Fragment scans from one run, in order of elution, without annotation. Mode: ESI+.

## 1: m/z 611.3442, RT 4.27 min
minor (4-15%):
89.0620; 120.0793; 126.0938; 139.1140; 168.9977; 176.1062; 177.1200; 180.1036; 245.1265; 252.0369; 270.8391; 285.0207; 305.1461; 317.1799; 397.1699; 443.1898; 491.2469; 590.3162; 592.6552; 609.3237; 609.3610
major (15-50%):
150.0896; 169.1057; 275.1743; 294.1891
dominant (above 50% of base peak):
168.1004; 293.1852; 611.3370

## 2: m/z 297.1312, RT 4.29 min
minor (4-15%):
83.0097; 86.0670; 126.0899; 128.0745; 131.0509; 135.1140; 169.1224; 171.1156; 177.1293; 191.0433; 201.1305; 215.1218; 227.1399; 237.0844; 237.1187; 237.1523; 241.0237; 255.1446; 259.1877; 265.1341; 279.2326; 280.1877; 281.1767; 282.1853; 291.0920; 295.1819
major (15-50%):
95.0872
dominant (above 50% of base peak):
297.1353

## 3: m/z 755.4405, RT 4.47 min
minor (4-15%):
81.0350; 89.0618; 99.0269; 144.1091; 145.1130; 155.0701; 175.1102; 233.1341; 255.1579; 259.1935; 323.1174; 325.6960; 398.2495; 432.0890; 435.2084; 502.8232; 511.1998; 573.3572; 593.3716; 594.3342; 669.4435; 669.9307; 725.3393; 746.9609; 752.5028; 752.9792
major (15-50%):
429.1263
dominant (above 50% of base peak):
755.4472

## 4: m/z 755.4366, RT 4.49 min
minor (4-15%):
87.0424; 89.0588; 105.0693; 133.0815; 134.9313; 199.1512; 221.1393; 243.1578; 245.1240; 246.1677; 257.1265; 260.0432; 371.2257; 400.2422; 401.1076; 470.0450; 578.3156; 604.2289; 669.3196; 669.9315; 719.7595; 725.4564; 751.9244; 753.4939; 753.9064
major (15-50%):
177.1106; 299.1345
dominant (above 50% of base peak):
755.4404

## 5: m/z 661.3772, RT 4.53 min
minor (4-15%):
99.0797; 131.0906; 135.0292; 153.0590; 159.1173; 173.0806; 222.1360; 237.1460; 301.1541; 331.1693; 335.1385; 393.2061; 403.1205; 410.1361; 455.2256; 465.2420; 482.3521; 536.1564; 539.1501; 598.0259; 614.0127; 616.0982; 618.9959; 641.5246; 658.3599
major (15-50%):
133.0882; 659.3699
dominant (above 50% of base peak):
661.3752

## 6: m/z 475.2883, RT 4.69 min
trace (below 4%):
316.8842; 340.1095; 425.1251; 445.1621; 457.3246
minor (4-15%):
87.0917; 112.0158; 113.0625; 144.0758; 147.0830; 159.1160; 162.0084; 194.1065; 205.1604; 237.0746; 264.1189; 306.2089; 339.2714; 351.2754; 395.1762; 400.2043; 417.2722; 420.2693; 429.2289; 433.1846; 458.2822; 473.2739
dominant (above 50% of base peak):
475.2862

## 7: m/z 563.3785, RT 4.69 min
trace (below 4%):
117.0900; 120.0800; 127.1132; 133.0771; 139.1126; 154.0369; 155.1029; 164.1054; 167.1127; 171.1423; 183.0992; 227.1028; 235.1191; 267.0851; 290.9576; 308.0723; 389.3140; 486.0466; 487.3335; 506.2663; 527.0002; 543.4003; 546.6584; 560.4445; 560.7822
minor (4-15%):
134.0868; 561.3273
dominant (above 50% of base peak):
563.3759

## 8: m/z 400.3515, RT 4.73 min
trace (below 4%):
74.9332; 93.0623; 115.9599; 121.0333; 121.0699; 171.1185; 221.1602; 245.9433; 254.1399; 257.2020; 263.9505; 277.1481; 297.1481; 325.9818; 346.9915; 354.3462; 355.1717; 357.0020; 366.9954; 376.1422; 379.0015; 382.3274; 384.2877; 385.2076; 396.9148; 398.2349
major (15-50%):
398.3419
dominant (above 50% of base peak):
400.3571

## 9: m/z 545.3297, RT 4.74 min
minor (4-15%):
145.0981; 158.0737; 159.0643; 162.1143; 164.1031; 176.1371; 177.1104; 188.1057; 213.1593; 225.1391; 225.1887; 237.1725; 241.1842; 259.0830; 295.0757; 337.0569; 431.1804; 478.1538; 499.6796; 507.3537; 526.9952; 542.1302; 542.2657; 543.3111
major (15-50%):
117.0893; 175.1312; 255.1540
dominant (above 50% of base peak):
545.3329

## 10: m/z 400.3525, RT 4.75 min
trace (below 4%):
109.1010; 133.9699; 177.0596; 181.9738; 186.9635; 191.1275; 203.9878; 220.0621; 226.2141; 229.1417; 241.2011; 264.1892; 269.0966; 274.9343; 290.9239; 311.9462; 312.9845; 320.0749; 353.9612; 356.9959; 358.3279; 373.2943; 376.9944; 382.0172; 397.9633; 398.1926
major (15-50%):
398.3403
dominant (above 50% of base peak):
400.3575

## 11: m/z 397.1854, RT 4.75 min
major (15-50%):
159.1161; 167.0237; 175.0904; 186.1424; 215.1759; 229.9236; 249.1248; 274.9283; 274.9877; 335.1726; 337.1617; 339.1615; 358.0094; 358.2458; 370.9780; 377.0035
dominant (above 50% of base peak):
115.9605; 124.1186; 127.0760; 133.9699; 157.0905; 164.9575; 216.0613; 277.1794; 325.1419; 381.8543; 395.1690; 397.1826

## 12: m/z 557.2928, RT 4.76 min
minor (4-15%):
89.0578; 110.1047; 119.0835; 141.0565; 144.0805; 164.1055; 175.1336; 181.1104; 195.1104; 205.1278; 234.1577; 235.1395; 306.1707; 349.2122; 440.4159; 482.9362; 483.1661; 495.1526; 495.2355; 503.7031; 510.7278; 521.2910; 538.2356; 541.3866; 546.3478; 555.2261
major (15-50%):
233.1786
dominant (above 50% of base peak):
557.2928

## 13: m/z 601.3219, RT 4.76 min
minor (4-15%):
111.0762; 117.9608; 139.1146; 191.0877; 214.1569; 228.1937; 239.1296; 272.1553; 275.1214; 309.1991; 347.1838; 367.1679; 369.1822; 388.2626; 409.1181; 428.2737; 461.2214; 464.2226; 476.2506; 521.3234; 529.2144; 555.7897; 562.2316; 565.9719; 580.5609; 583.3145
major (15-50%):
599.2603
dominant (above 50% of base peak):
601.3190

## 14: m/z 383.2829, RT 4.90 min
trace (below 4%):
89.0600; 133.0854; 366.2476; 367.2545
minor (4-15%):
172.1409; 365.2513
dominant (above 50% of base peak):
171.1379

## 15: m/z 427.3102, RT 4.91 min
trace (below 4%):
89.0608; 127.1112; 133.0858; 173.1452; 177.1129; 410.2813; 427.3054
minor (4-15%):
172.1411; 409.2799
dominant (above 50% of base peak):
171.1378

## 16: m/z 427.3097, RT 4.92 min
trace (below 4%):
89.0593; 133.0859; 173.1440; 177.1134
minor (4-15%):
172.1416; 409.2792; 410.2845
dominant (above 50% of base peak):
171.1380

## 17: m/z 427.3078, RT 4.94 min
trace (below 4%):
89.0598; 133.0627; 133.0838; 163.1529; 177.1091; 287.1482; 370.2682; 410.2885; 411.3009; 412.1072; 425.2201; 427.3137
minor (4-15%):
172.1422
major (15-50%):
409.2779
dominant (above 50% of base peak):
171.1386

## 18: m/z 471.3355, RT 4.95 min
trace (below 4%):
89.0599; 133.0860; 173.1444; 177.1126; 455.3073; 471.3385
minor (4-15%):
172.1412; 454.3082
major (15-50%):
453.3055
dominant (above 50% of base peak):
171.1381

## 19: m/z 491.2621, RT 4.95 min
trace (below 4%):
128.0662; 131.0810; 162.1332; 171.1440; 219.1416; 232.0519; 235.1730; 253.0550; 262.9960; 278.1519; 294.0458; 305.2533; 313.2438; 363.1176; 402.2336; 407.2947; 410.3006; 413.2487; 431.2080; 438.2999; 445.2328; 448.5355; 467.1218; 488.6782; 489.1705; 489.4880
major (15-50%):
491.2628
dominant (above 50% of base peak):
489.2665

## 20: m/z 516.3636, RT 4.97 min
trace (below 4%):
177.1124; 303.2183; 375.2019; 499.3421; 516.3633
minor (4-15%):
89.0595; 133.0856; 172.1414; 498.3358
major (15-50%):
497.3321; 514.3585
dominant (above 50% of base peak):
171.1380

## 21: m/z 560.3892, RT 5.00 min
trace (below 4%):
177.1120; 303.2162; 419.2263; 543.3665; 560.3878
minor (4-15%):
89.0599; 133.0862; 172.1414; 542.3644
major (15-50%):
541.3581; 558.3854
dominant (above 50% of base peak):
171.1382

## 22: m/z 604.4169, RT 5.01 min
trace (below 4%):
127.1117; 173.1435; 177.1128; 463.2592; 604.4182
minor (4-15%):
89.0598; 133.0860; 172.1407; 586.3879
major (15-50%):
585.3854; 602.4123
dominant (above 50% of base peak):
171.1383

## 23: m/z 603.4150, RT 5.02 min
trace (below 4%):
89.0608; 177.1129; 303.2191; 347.2455
minor (4-15%):
133.0850; 585.3856; 586.3912; 603.4194
major (15-50%):
172.1410
dominant (above 50% of base peak):
171.1383

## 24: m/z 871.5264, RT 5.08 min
trace (below 4%):
82.9442; 88.0487; 95.0558; 137.0510; 144.0767; 182.1101; 343.1322; 413.2745; 418.1549; 432.2877; 435.1126; 541.2785; 573.2185; 603.2740; 611.3698; 644.0135; 692.2115; 708.3510; 727.3954; 732.2601; 827.0215; 839.9302; 864.4403; 868.5714
minor (4-15%):
171.1372; 172.1410; 867.5658
dominant (above 50% of base peak):
871.5250

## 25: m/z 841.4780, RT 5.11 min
minor (4-15%):
87.0446; 98.9839; 131.0867; 172.1338; 185.0842; 187.1551; 205.1140; 206.1195; 229.2030; 303.1862; 309.2910; 319.2386; 387.2962; 401.0762; 411.1500; 457.2766; 472.0404; 478.5270; 627.1927; 666.2960; 753.4321; 781.3505; 807.9119; 811.2354; 839.3928; 839.5006
major (15-50%):
838.5016
dominant (above 50% of base peak):
841.4761

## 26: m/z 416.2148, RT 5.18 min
trace (below 4%):
89.0635; 107.0869; 111.0431; 115.0537; 117.0691; 119.1288; 129.0547; 133.0666; 135.0536; 137.0867; 147.0660; 185.1301; 217.1252; 221.1565; 274.0135; 281.1387; 357.1581; 391.1442; 392.3143
minor (4-15%):
120.0890; 416.2134
major (15-50%):
135.0806
dominant (above 50% of base peak):
119.0853

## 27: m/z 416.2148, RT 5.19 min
trace (below 4%):
79.0539; 83.0499; 91.0526; 103.0399; 107.0869; 111.0436; 133.0643; 136.0849; 147.0677; 281.1366; 409.1548; 414.1656; 416.2106
minor (4-15%):
120.0889; 135.0801
dominant (above 50% of base peak):
119.0855

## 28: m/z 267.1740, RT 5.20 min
trace (below 4%):
100.8958; 184.1728
minor (4-15%):
116.9888; 120.0551; 226.2525; 230.0740; 245.0957; 249.1519
dominant (above 50% of base peak):
98.9841

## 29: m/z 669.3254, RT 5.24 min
minor (4-15%):
140.1772; 146.0950; 164.0712; 264.1295; 272.2365; 277.0038; 283.2337; 323.2558; 341.2941; 343.1169; 357.1942; 357.2203; 358.1603; 359.1424; 361.1752; 367.1649; 367.2793; 375.1356; 375.1548; 376.1600; 384.2271; 391.1474; 423.1760; 449.2080; 571.3419; 597.3384
major (15-50%):
171.1406
dominant (above 50% of base peak):
357.1469

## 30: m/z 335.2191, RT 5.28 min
minor (4-15%):
86.0943; 89.0590; 107.0891; 116.0792; 177.1699; 179.1065; 192.9764; 198.0340; 215.1840; 255.1257; 294.1041; 296.0163; 317.0869; 333.0750
dominant (above 50% of base peak):
335.2185

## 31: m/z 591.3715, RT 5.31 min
minor (4-15%):
121.1037; 133.0866; 159.0769; 170.0950; 174.0697; 188.1101; 204.1370; 237.1618; 261.1950; 269.2162; 273.1770; 304.1797; 317.1959; 327.2229; 342.7208; 357.2218; 361.0242; 387.1567; 405.1668; 425.1344; 503.1444; 507.2834; 545.3715; 546.3763; 558.0757; 589.4240
major (15-50%):
589.3505
dominant (above 50% of base peak):
591.3708

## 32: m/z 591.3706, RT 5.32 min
minor (4-15%):
79.0529; 179.1109; 191.1045; 203.1443; 215.0988; 221.1374; 223.0939; 225.1469; 268.0972; 269.2090; 271.1367; 271.2092; 300.2643; 305.1471; 321.2543; 325.1820; 345.2473; 394.1252; 411.1791; 434.7814; 503.3187; 513.0206; 514.2738; 546.3688; 548.2376; 579.3382
major (15-50%):
589.3555
dominant (above 50% of base peak):
591.3732

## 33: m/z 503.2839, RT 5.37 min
minor (4-15%):
139.0533; 147.1193; 155.0844; 173.0779; 185.1330; 189.1264; 193.0744; 200.0292; 221.0728; 307.1928; 313.2513; 323.2546; 357.2497; 384.1811; 384.9528; 435.1715; 438.2871; 438.7103; 441.7550; 443.2048; 447.2418; 472.5528; 495.2501; 500.2905; 501.3130
major (15-50%):
145.1065; 457.2778
dominant (above 50% of base peak):
503.2830

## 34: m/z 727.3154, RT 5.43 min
minor (4-15%):
177.1094; 193.1290; 265.0966; 323.2601; 408.3100; 419.3354; 425.2351; 481.7662; 487.2393; 498.7078; 605.1463; 721.3308; 722.3531; 724.3807
major (15-50%):
159.0804; 169.0986; 225.1669; 243.1734; 269.2137; 285.1890; 357.1475; 415.2657; 665.3158; 667.2852; 668.2979; 703.2926; 725.3336
dominant (above 50% of base peak):
727.3104

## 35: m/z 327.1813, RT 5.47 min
trace (below 4%):
86.0625; 99.1160
minor (4-15%):
89.0509; 93.0715; 121.1013; 131.0943; 133.0991; 153.1264; 171.0102; 185.0255; 232.0706; 260.1692; 271.1242; 282.3006; 293.2127; 303.1642; 309.1784; 325.2685
dominant (above 50% of base peak):
327.1794

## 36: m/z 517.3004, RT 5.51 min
minor (4-15%):
91.9709; 107.0839; 117.0639; 134.1494; 144.0989; 157.1109; 182.8439; 199.1669; 233.0971; 257.2246; 261.1308; 265.2754; 341.1951; 346.0800; 349.1804; 351.1323; 380.2696; 387.2686; 398.4733; 405.1601; 423.1734; 441.1823; 461.2826; 463.2426; 470.1652; 474.1707; 515.3088
dominant (above 50% of base peak):
517.2958

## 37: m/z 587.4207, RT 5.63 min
trace (below 4%):
177.1133; 201.1759; 331.2464; 419.2270
minor (4-15%):
89.0598; 133.0859; 200.1732; 569.3893; 570.3950; 587.4194
dominant (above 50% of base peak):
199.1693

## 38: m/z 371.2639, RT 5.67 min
trace (below 4%):
123.1146; 145.0663; 145.1017; 162.0972; 175.1125; 257.1905; 263.2030; 354.2529
minor (4-15%):
121.1010; 122.0676; 135.0792; 159.0804; 159.1180; 161.0975; 173.0965; 175.1496; 187.1073; 201.1275; 201.1593; 219.1726; 229.1564; 237.1890; 249.1814; 335.2387
major (15-50%):
147.0805; 353.2489; 371.2600
dominant (above 50% of base peak):
121.0652

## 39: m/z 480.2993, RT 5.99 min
minor (4-15%):
95.0488; 111.0848; 115.1100; 124.0267; 126.0620; 135.0765; 136.1237; 165.0910; 177.1653; 197.0321; 232.0735; 261.1787; 309.2876; 326.7030; 340.2281; 349.2849; 359.2397; 419.2501; 433.1672; 439.2290; 451.2039; 463.2996; 478.2944
major (15-50%):
308.2929; 340.2961; 341.2999; 462.2961
dominant (above 50% of base peak):
339.2901

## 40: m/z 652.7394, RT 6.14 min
minor (4-15%):
80.0536; 121.0649; 147.0786; 175.0954; 265.1629; 289.1823; 539.2797; 647.0615; 649.4268
major (15-50%):
85.1028; 102.0675; 131.0688; 144.0747; 166.0922; 177.1121; 199.1231; 210.1159; 221.1385; 247.2081; 291.2322; 407.2016; 451.2310; 645.4064; 650.7494; 651.0743
dominant (above 50% of base peak):
89.0604; 133.0859; 652.7328

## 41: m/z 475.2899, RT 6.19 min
trace (below 4%):
80.0544; 87.0442; 90.0633; 95.0864; 124.0801; 134.0881; 139.0560; 166.0857; 178.1246; 188.1052; 199.1219; 221.1374; 229.2090; 239.1425; 301.1996; 333.1843; 464.2993; 472.2800; 472.7854; 473.3107
minor (4-15%):
89.0597; 133.0857; 177.1129; 183.1722; 228.2043
dominant (above 50% of base peak):
227.2005; 475.2887

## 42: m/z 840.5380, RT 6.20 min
trace (below 4%):
227.2012; 228.2028; 639.3603; 836.5919; 837.5807; 838.5029
minor (4-15%):
837.5030; 838.0027
dominant (above 50% of base peak):
840.5383

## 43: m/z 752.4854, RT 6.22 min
trace (below 4%):
227.2022; 228.2047; 551.3039; 749.4504; 749.9521; 750.4534
dominant (above 50% of base peak):
752.4856

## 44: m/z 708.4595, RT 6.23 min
trace (below 4%):
133.0866; 507.2771; 705.4240; 705.9290
dominant (above 50% of base peak):
708.4593

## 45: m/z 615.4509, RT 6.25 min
trace (below 4%):
177.1122; 221.1387; 229.2080; 419.2244; 599.4259
minor (4-15%):
89.0599; 133.0859; 597.4214; 598.4246; 615.4510
major (15-50%):
228.2040
dominant (above 50% of base peak):
227.2006

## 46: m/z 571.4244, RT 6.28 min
trace (below 4%):
89.0599; 177.1117; 229.2071; 375.1991
minor (4-15%):
133.0861; 228.2044; 553.3951; 554.3986; 571.4247
dominant (above 50% of base peak):
227.2008

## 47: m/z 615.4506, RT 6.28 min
trace (below 4%):
177.1120; 229.2075; 419.2274; 553.3950; 598.4250
minor (4-15%):
89.0598; 133.0857; 597.4213; 615.4507
major (15-50%):
228.2040
dominant (above 50% of base peak):
227.2008

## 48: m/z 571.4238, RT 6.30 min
trace (below 4%):
89.0599; 133.0853; 177.1123; 229.2069; 509.3702
minor (4-15%):
553.3950; 554.3974; 571.4246
major (15-50%):
228.2045
dominant (above 50% of base peak):
227.2007

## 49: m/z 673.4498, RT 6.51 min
trace (below 4%):
85.1024; 130.0657; 234.2228; 235.1461; 242.2896; 259.1838; 287.1696; 315.1990; 481.2574; 643.8609; 669.4318; 671.3699
minor (4-15%):
89.0582; 133.0861; 161.1307; 203.1142; 309.2692; 326.2762; 355.2286; 375.1948; 593.1081; 595.3982; 645.4815; 670.3689; 670.9595; 671.4456; 671.5107
dominant (above 50% of base peak):
673.4473

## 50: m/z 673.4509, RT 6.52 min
trace (below 4%):
97.0586; 173.1321; 227.2015; 229.2155; 246.1432; 247.1619; 255.2189; 331.2301; 378.3017; 527.3080; 588.6740; 639.4112; 660.4108; 670.7512
minor (4-15%):
89.0592; 130.1603; 133.0848; 161.1137; 210.1193; 291.2305; 325.2755; 380.8693; 462.7919; 471.1985; 653.3344; 670.3793; 671.4293
dominant (above 50% of base peak):
673.4468

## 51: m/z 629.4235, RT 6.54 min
trace (below 4%):
85.0996; 118.0960; 159.1125; 165.0931; 279.1826; 304.2398; 311.2407; 331.2393; 445.8918; 626.3491; 626.9335
minor (4-15%):
87.0428; 89.0610; 99.0818; 133.0859; 177.1117; 291.2313; 325.2729; 330.2537; 363.1664; 469.3187; 555.3473; 561.4466; 567.3502; 626.8867; 627.4077; 627.4708
dominant (above 50% of base peak):
629.4204

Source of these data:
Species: Homo sapiens
Mass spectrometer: maXis
Study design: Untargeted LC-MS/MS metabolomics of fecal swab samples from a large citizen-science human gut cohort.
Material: feces
Clinical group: healthy
Extract: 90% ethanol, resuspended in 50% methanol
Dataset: AmericanGut3K dataset
Keywords: Fecal
